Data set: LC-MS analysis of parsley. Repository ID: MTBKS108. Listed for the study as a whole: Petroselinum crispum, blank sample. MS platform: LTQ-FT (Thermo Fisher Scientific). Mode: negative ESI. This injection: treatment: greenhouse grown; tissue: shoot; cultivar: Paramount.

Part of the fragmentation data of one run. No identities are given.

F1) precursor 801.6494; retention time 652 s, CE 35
    mz=464.5103, abundance=45
    mz=465.5496, abundance=15
    mz=547.7635, abundance=4
    mz=548.8505, abundance=100
    mz=549.6817, abundance=54
    mz=628.5567, abundance=11
    mz=631.5645, abundance=7
    mz=633.4263, abundance=70
    mz=714.7055, abundance=6
    mz=716.2487, abundance=17
    mz=717.5486, abundance=83
    mz=757.0801, abundance=8

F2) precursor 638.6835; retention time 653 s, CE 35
    mz=386.8063, abundance=3
    mz=470.7094, abundance=41
    mz=554.4709, abundance=100

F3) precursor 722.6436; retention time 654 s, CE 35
    mz=470.7146, abundance=9
    mz=554.4272, abundance=36
    mz=638.4521, abundance=100

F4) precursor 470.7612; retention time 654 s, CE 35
    mz=302.8621, abundance=6
    mz=386.6635, abundance=100

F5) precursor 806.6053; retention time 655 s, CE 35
    mz=470.5199, abundance=5
    mz=554.4943, abundance=20
    mz=637.8874, abundance=19
    mz=638.5220, abundance=67
    mz=720.4501, abundance=3
    mz=722.2545, abundance=100

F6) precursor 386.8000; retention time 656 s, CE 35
    mz=302.8546, abundance=100

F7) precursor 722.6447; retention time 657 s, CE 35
    mz=386.8186, abundance=3
    mz=448.7832, abundance=2
    mz=470.5476, abundance=2
    mz=550.8262, abundance=4
    mz=554.4532, abundance=10
    mz=584.6040, abundance=23
    mz=586.6080, abundance=54
    mz=624.6443, abundance=5
    mz=636.5912, abundance=14
    mz=638.3917, abundance=100
    mz=704.6400, abundance=6

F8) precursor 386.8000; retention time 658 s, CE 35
    mz=302.9225, abundance=100

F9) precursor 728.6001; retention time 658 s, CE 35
    mz=560.6132, abundance=12
    mz=641.5195, abundance=10
    mz=642.4597, abundance=11
    mz=643.8802, abundance=10
    mz=644.6252, abundance=100

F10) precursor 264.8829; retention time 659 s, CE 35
    mz=165.1268, abundance=12
    mz=180.8958, abundance=100
    mz=190.8833, abundance=20

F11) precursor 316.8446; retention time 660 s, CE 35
    mz=232.8927, abundance=13
    mz=270.8027, abundance=100

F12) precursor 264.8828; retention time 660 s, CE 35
    mz=113.0042, abundance=19
    mz=180.9668, abundance=100

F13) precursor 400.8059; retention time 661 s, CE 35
    mz=171.1268, abundance=51
    mz=180.3222, abundance=62
    mz=311.1362, abundance=100
    mz=357.1382, abundance=37

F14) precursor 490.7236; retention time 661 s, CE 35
    mz=217.0096, abundance=15
    mz=235.0149, abundance=21
    mz=302.9651, abundance=11
    mz=308.7097, abundance=48
    mz=312.9130, abundance=69
    mz=315.0876, abundance=86
    mz=316.9988, abundance=16
    mz=353.0980, abundance=16
    mz=355.2556, abundance=23
    mz=372.9838, abundance=13
    mz=376.1408, abundance=18
    mz=444.8482, abundance=100

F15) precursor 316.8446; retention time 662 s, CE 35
    mz=232.8513, abundance=15
    mz=270.9100, abundance=100

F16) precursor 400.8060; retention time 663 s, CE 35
    mz=314.9292, abundance=100
    mz=354.1609, abundance=66

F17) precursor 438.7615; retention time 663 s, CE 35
    mz=263.1453, abundance=8
    mz=284.3533, abundance=7
    mz=302.2812, abundance=5
    mz=308.6911, abundance=4
    mz=311.0633, abundance=3
    mz=352.9794, abundance=4
    mz=354.8981, abundance=100
    mz=366.9908, abundance=24
    mz=419.9736, abundance=8

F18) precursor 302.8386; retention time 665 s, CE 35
    mz=218.8618, abundance=100

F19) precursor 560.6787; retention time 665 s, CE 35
    mz=476.6707, abundance=100

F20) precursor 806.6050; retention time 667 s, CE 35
    mz=554.5446, abundance=18
    mz=638.3996, abundance=81
    mz=719.6280, abundance=3
    mz=721.4241, abundance=12
    mz=722.2455, abundance=100

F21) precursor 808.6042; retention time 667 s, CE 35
    mz=472.5156, abundance=4
    mz=554.4833, abundance=5
    mz=556.5848, abundance=12
    mz=638.3109, abundance=19
    mz=640.3241, abundance=64
    mz=722.3046, abundance=10
    mz=723.5334, abundance=8
    mz=724.2491, abundance=100

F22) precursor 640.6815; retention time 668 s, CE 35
    mz=241.0058, abundance=4
    mz=252.8166, abundance=5
    mz=358.9093, abundance=6
    mz=466.8109, abundance=100
    mz=467.7224, abundance=7
    mz=470.5129, abundance=8
    mz=507.9859, abundance=11
    mz=529.0798, abundance=9
    mz=554.4275, abundance=42
    mz=556.0443, abundance=49
    mz=556.6537, abundance=95
    mz=557.2697, abundance=6
    mz=580.1691, abundance=5
    mz=597.9479, abundance=40

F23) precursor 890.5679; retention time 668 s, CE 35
    mz=554.3252, abundance=7
    mz=637.8962, abundance=6
    mz=638.5256, abundance=26
    mz=721.7681, abundance=8
    mz=722.4182, abundance=60
    mz=804.8373, abundance=3
    mz=806.1763, abundance=100

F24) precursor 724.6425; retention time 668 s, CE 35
    mz=556.5048, abundance=7
    mz=588.1064, abundance=2
    mz=638.5260, abundance=7
    mz=640.4128, abundance=34
    mz=641.0672, abundance=100
    mz=678.8948, abundance=13

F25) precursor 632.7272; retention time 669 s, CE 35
    mz=296.8588, abundance=10
    mz=379.1399, abundance=5
    mz=380.6564, abundance=11
    mz=464.2316, abundance=52
    mz=464.9771, abundance=14
    mz=466.8428, abundance=4
    mz=470.1044, abundance=5
    mz=522.0674, abundance=5
    mz=540.9417, abundance=4
    mz=546.7097, abundance=7
    mz=548.5027, abundance=100
    mz=560.7427, abundance=6
    mz=568.4661, abundance=5
    mz=602.9796, abundance=6

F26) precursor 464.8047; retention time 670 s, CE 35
    mz=212.9640, abundance=5
    mz=296.7505, abundance=100
    mz=378.1300, abundance=6

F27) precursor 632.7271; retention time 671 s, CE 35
    mz=378.9390, abundance=5
    mz=380.2055, abundance=20
    mz=380.8188, abundance=64
    mz=464.3907, abundance=80
    mz=468.8729, abundance=4
    mz=474.9116, abundance=3
    mz=534.1465, abundance=5
    mz=546.7086, abundance=3
    mz=547.8261, abundance=21
    mz=548.4643, abundance=100
    mz=549.1915, abundance=4
    mz=568.7352, abundance=4
    mz=572.4932, abundance=5
    mz=590.7600, abundance=9

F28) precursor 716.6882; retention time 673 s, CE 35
    mz=494.9094, abundance=12
    mz=547.3926, abundance=22
    mz=548.3301, abundance=37
    mz=550.5192, abundance=49
    mz=555.0982, abundance=15
    mz=572.9791, abundance=10
    mz=583.9184, abundance=18
    mz=601.8091, abundance=16
    mz=609.0045, abundance=10
    mz=630.8485, abundance=10
    mz=632.0483, abundance=100
    mz=632.7038, abundance=79
    mz=670.6277, abundance=15
    mz=673.9486, abundance=12

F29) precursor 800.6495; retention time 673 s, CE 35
    mz=241.1900, abundance=6
    mz=464.4296, abundance=25
    mz=509.5475, abundance=7
    mz=548.3772, abundance=46
    mz=555.1027, abundance=6
    mz=556.9410, abundance=9
    mz=572.9970, abundance=7
    mz=614.9816, abundance=10
    mz=631.9738, abundance=31
    mz=632.6686, abundance=55
    mz=634.6559, abundance=6
    mz=638.6796, abundance=8
    mz=716.2972, abundance=100
    mz=717.0795, abundance=58

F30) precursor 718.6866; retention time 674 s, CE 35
    mz=464.4810, abundance=3
    mz=548.7872, abundance=3
    mz=550.4568, abundance=28
    mz=552.6650, abundance=15
    mz=559.5516, abundance=3
    mz=585.9244, abundance=4
    mz=598.3124, abundance=3
    mz=632.9962, abundance=10
    mz=634.5109, abundance=100
    mz=654.1020, abundance=3
    mz=657.6149, abundance=3

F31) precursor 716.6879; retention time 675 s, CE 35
    mz=545.8548, abundance=5
    mz=548.3547, abundance=62
    mz=550.6947, abundance=10
    mz=555.2336, abundance=6
    mz=572.6826, abundance=9
    mz=583.8336, abundance=5
    mz=601.7224, abundance=6
    mz=614.9988, abundance=6
    mz=629.9109, abundance=4
    mz=631.8393, abundance=23
    mz=632.5594, abundance=100
    mz=656.5386, abundance=5
    mz=670.5450, abundance=16
    mz=673.9758, abundance=7

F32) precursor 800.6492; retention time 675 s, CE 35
    mz=296.9838, abundance=3
    mz=464.6700, abundance=13
    mz=548.1523, abundance=26
    mz=556.9488, abundance=6
    mz=629.5471, abundance=4
    mz=632.2916, abundance=37
    mz=638.7348, abundance=4
    mz=685.0253, abundance=3
    mz=713.6933, abundance=4
    mz=715.1462, abundance=11
    mz=716.3022, abundance=100
    mz=716.9819, abundance=29
    mz=754.5698, abundance=8
    mz=755.9435, abundance=5

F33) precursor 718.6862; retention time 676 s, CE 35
    mz=376.9108, abundance=6
    mz=492.7277, abundance=5
    mz=538.1138, abundance=3
    mz=542.0522, abundance=3
    mz=548.7291, abundance=12
    mz=550.4733, abundance=62
    mz=551.1717, abundance=5
    mz=582.5695, abundance=3
    mz=602.7905, abundance=4
    mz=628.9752, abundance=4
    mz=632.0983, abundance=7
    mz=633.8073, abundance=16
    mz=634.4649, abundance=100
    mz=672.7595, abundance=7

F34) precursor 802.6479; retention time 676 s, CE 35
    mz=380.8579, abundance=2
    mz=464.7483, abundance=2
    mz=466.4554, abundance=4
    mz=548.2089, abundance=5
    mz=550.5152, abundance=20
    mz=610.9923, abundance=3
    mz=632.1783, abundance=3
    mz=634.0093, abundance=15
    mz=634.6265, abundance=21
    mz=704.8640, abundance=3
    mz=716.5728, abundance=3
    mz=718.2940, abundance=100
    mz=718.9798, abundance=7
    mz=756.2809, abundance=12

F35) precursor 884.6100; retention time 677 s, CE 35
    mz=380.3533, abundance=4
    mz=464.2382, abundance=11
    mz=464.9520, abundance=4
    mz=547.8163, abundance=12
    mz=548.5374, abundance=74
    mz=632.4129, abundance=68
    mz=716.0136, abundance=100
    mz=716.8884, abundance=4
    mz=796.9118, abundance=6
    mz=799.7640, abundance=45
    mz=800.4224, abundance=35
    mz=801.1312, abundance=13
    mz=805.8830, abundance=5
    mz=838.5541, abundance=10

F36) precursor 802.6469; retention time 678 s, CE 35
    mz=466.0440, abundance=2
    mz=547.8724, abundance=4
    mz=548.5300, abundance=8
    mz=550.5527, abundance=5
    mz=632.5717, abundance=7
    mz=633.6542, abundance=14
    mz=634.5378, abundance=13
    mz=676.0876, abundance=2
    mz=686.2050, abundance=4
    mz=716.6409, abundance=12
    mz=718.0603, abundance=30
    mz=718.6642, abundance=100
    mz=756.0064, abundance=7
    mz=756.6097, abundance=8

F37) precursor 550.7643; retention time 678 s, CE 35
    mz=296.8363, abundance=27
    mz=298.7509, abundance=8
    mz=323.0356, abundance=67
    mz=324.0400, abundance=42
    mz=381.8570, abundance=49
    mz=382.6979, abundance=99
    mz=412.7057, abundance=8
    mz=442.1123, abundance=19
    mz=448.7853, abundance=29
    mz=464.0836, abundance=43
    mz=465.4203, abundance=100
    mz=503.9642, abundance=12
    mz=532.5573, abundance=14
    mz=534.3869, abundance=10

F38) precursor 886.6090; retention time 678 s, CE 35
    mz=382.3856, abundance=11
    mz=548.1547, abundance=12
    mz=550.4808, abundance=35
    mz=634.4734, abundance=65
    mz=693.4605, abundance=10
    mz=716.2309, abundance=12
    mz=718.1599, abundance=100
    mz=718.8021, abundance=9
    mz=756.5281, abundance=33
    mz=766.8309, abundance=16
    mz=800.0612, abundance=14
    mz=801.8392, abundance=74
    mz=802.4891, abundance=97
    mz=840.5818, abundance=70

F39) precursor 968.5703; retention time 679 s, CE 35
    mz=552.0389, abundance=16
    mz=794.9512, abundance=28
    mz=800.4235, abundance=50
    mz=838.1746, abundance=12
    mz=850.4585, abundance=14
    mz=884.5142, abundance=100
    mz=912.3334, abundance=47
    mz=922.0594, abundance=99
    mz=950.6460, abundance=29

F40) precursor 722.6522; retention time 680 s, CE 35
    mz=554.5761, abundance=7
    mz=592.5715, abundance=19
    mz=636.4249, abundance=7
    mz=638.4375, abundance=100
    mz=655.0157, abundance=7
    mz=655.8019, abundance=4
    mz=659.6348, abundance=2
    mz=675.6636, abundance=6
    mz=676.4000, abundance=98

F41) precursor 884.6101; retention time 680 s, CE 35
    mz=297.1054, abundance=6
    mz=380.2660, abundance=15
    mz=464.3553, abundance=11
    mz=548.4963, abundance=51
    mz=632.1721, abundance=42
    mz=714.6450, abundance=4
    mz=716.1697, abundance=100
    mz=754.6393, abundance=5
    mz=761.6120, abundance=5
    mz=797.9673, abundance=4
    mz=800.2675, abundance=79
    mz=800.8872, abundance=7
    mz=838.1222, abundance=32
    mz=867.0188, abundance=4

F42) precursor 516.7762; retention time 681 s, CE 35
    mz=293.1681, abundance=25
    mz=337.1422, abundance=50
    mz=427.2736, abundance=3
    mz=430.8397, abundance=20
    mz=432.8100, abundance=100
    mz=470.5278, abundance=4
    mz=472.7253, abundance=4
    mz=498.8860, abundance=3

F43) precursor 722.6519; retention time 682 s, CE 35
    mz=470.9730, abundance=2
    mz=552.7853, abundance=3
    mz=554.6580, abundance=22
    mz=592.5329, abundance=39
    mz=636.5629, abundance=4
    mz=637.2803, abundance=9
    mz=638.5418, abundance=100
    mz=644.8914, abundance=3
    mz=655.5461, abundance=2
    mz=676.1228, abundance=44
    mz=676.7230, abundance=52

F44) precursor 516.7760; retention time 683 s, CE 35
    mz=293.3000, abundance=16
    mz=337.2202, abundance=41
    mz=430.7503, abundance=15
    mz=432.7333, abundance=100
    mz=433.4371, abundance=4
    mz=498.2205, abundance=8

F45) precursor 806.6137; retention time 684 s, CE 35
    mz=637.7326, abundance=3
    mz=638.4601, abundance=3
    mz=720.4944, abundance=21
    mz=721.7927, abundance=30
    mz=722.4587, abundance=100
    mz=750.3459, abundance=2
    mz=784.4847, abundance=7

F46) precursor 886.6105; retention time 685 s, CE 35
    mz=382.8015, abundance=6
    mz=548.6096, abundance=14
    mz=632.7045, abundance=4
    mz=634.7657, abundance=11
    mz=671.8890, abundance=5
    mz=718.3755, abundance=33
    mz=756.4879, abundance=8
    mz=800.5259, abundance=4
    mz=801.7449, abundance=18
    mz=802.4366, abundance=100
    mz=819.8433, abundance=5
    mz=826.5725, abundance=6
    mz=840.2925, abundance=26
    mz=866.0290, abundance=5

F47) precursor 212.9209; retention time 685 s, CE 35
    mz=128.8835, abundance=100

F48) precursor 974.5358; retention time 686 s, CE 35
    mz=802.5107, abundance=6
    mz=804.1409, abundance=5
    mz=806.3414, abundance=8
    mz=890.1843, abundance=100
    mz=890.9293, abundance=3
    mz=921.5853, abundance=9
    mz=927.6673, abundance=10

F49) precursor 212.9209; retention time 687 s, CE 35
    mz=128.8471, abundance=100

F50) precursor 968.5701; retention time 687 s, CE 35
    mz=884.4722, abundance=100

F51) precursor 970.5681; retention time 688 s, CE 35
    mz=718.4452, abundance=88
    mz=806.9616, abundance=100
    mz=886.0807, abundance=62
    mz=924.4326, abundance=75

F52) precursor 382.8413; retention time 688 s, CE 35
    mz=123.1426, abundance=8
    mz=128.9990, abundance=19
    mz=130.9889, abundance=20
    mz=212.8940, abundance=21
    mz=263.0885, abundance=4
    mz=296.2694, abundance=29
    mz=296.8871, abundance=100
    mz=299.2793, abundance=14
    mz=308.8083, abundance=63
    mz=364.9041, abundance=32

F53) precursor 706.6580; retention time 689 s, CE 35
    mz=370.4508, abundance=9
    mz=454.2990, abundance=20
    mz=538.3003, abundance=100
    mz=548.3893, abundance=2
    mz=576.4756, abundance=2
    mz=621.7894, abundance=22
    mz=622.3962, abundance=89
    mz=660.3219, abundance=13

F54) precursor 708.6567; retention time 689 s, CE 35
    mz=288.8664, abundance=6
    mz=370.7315, abundance=8
    mz=372.7451, abundance=12
    mz=454.5442, abundance=10
    mz=455.8235, abundance=4
    mz=466.2919, abundance=3
    mz=538.5269, abundance=17
    mz=539.9175, abundance=31
    mz=540.5540, abundance=69
    mz=622.4759, abundance=9
    mz=623.6514, abundance=9
    mz=624.3337, abundance=100
    mz=662.4272, abundance=8

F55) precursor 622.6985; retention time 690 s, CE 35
    mz=286.7733, abundance=5
    mz=370.0582, abundance=4
    mz=370.7031, abundance=17
    mz=453.9159, abundance=7
    mz=538.3932, abundance=100
    mz=576.6583, abundance=3

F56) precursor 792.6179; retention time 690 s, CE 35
    mz=288.8926, abundance=4
    mz=372.4549, abundance=6
    mz=456.4412, abundance=17
    mz=538.3179, abundance=22
    mz=540.3781, abundance=69
    mz=547.8622, abundance=4
    mz=622.1668, abundance=28
    mz=624.3657, abundance=70
    mz=662.4312, abundance=9
    mz=705.8504, abundance=8
    mz=708.3682, abundance=100
    mz=717.2037, abundance=11
    mz=718.9666, abundance=12
    mz=754.9869, abundance=6

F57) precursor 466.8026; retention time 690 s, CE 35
    mz=296.8411, abundance=14
    mz=298.9521, abundance=14
    mz=331.1663, abundance=4
    mz=380.4709, abundance=56
    mz=382.2271, abundance=71
    mz=382.8448, abundance=100
    mz=389.0970, abundance=3
    mz=432.0747, abundance=3

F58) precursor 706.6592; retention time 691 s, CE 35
    mz=286.7661, abundance=6
    mz=370.1341, abundance=2
    mz=370.7342, abundance=13
    mz=454.4531, abundance=24
    mz=538.3387, abundance=93
    mz=620.4207, abundance=5
    mz=621.5725, abundance=3
    mz=622.3236, abundance=100
    mz=660.2692, abundance=7

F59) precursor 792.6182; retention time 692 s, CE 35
    mz=372.7251, abundance=3
    mz=454.4753, abundance=7
    mz=456.5586, abundance=25
    mz=538.3741, abundance=17
    mz=539.7654, abundance=7
    mz=540.5634, abundance=36
    mz=622.5609, abundance=10
    mz=623.8389, abundance=12
    mz=624.4468, abundance=66
    mz=706.2643, abundance=9
    mz=708.1865, abundance=100

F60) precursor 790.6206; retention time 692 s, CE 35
    mz=286.9218, abundance=3
    mz=370.3787, abundance=12
    mz=371.1499, abundance=3
    mz=406.2004, abundance=3
    mz=453.4459, abundance=4
    mz=454.2428, abundance=17
    mz=536.6617, abundance=3
    mz=538.4620, abundance=84
    mz=622.2112, abundance=95
    mz=622.8629, abundance=3
    mz=704.7767, abundance=5
    mz=706.0952, abundance=100
    mz=707.0778, abundance=4
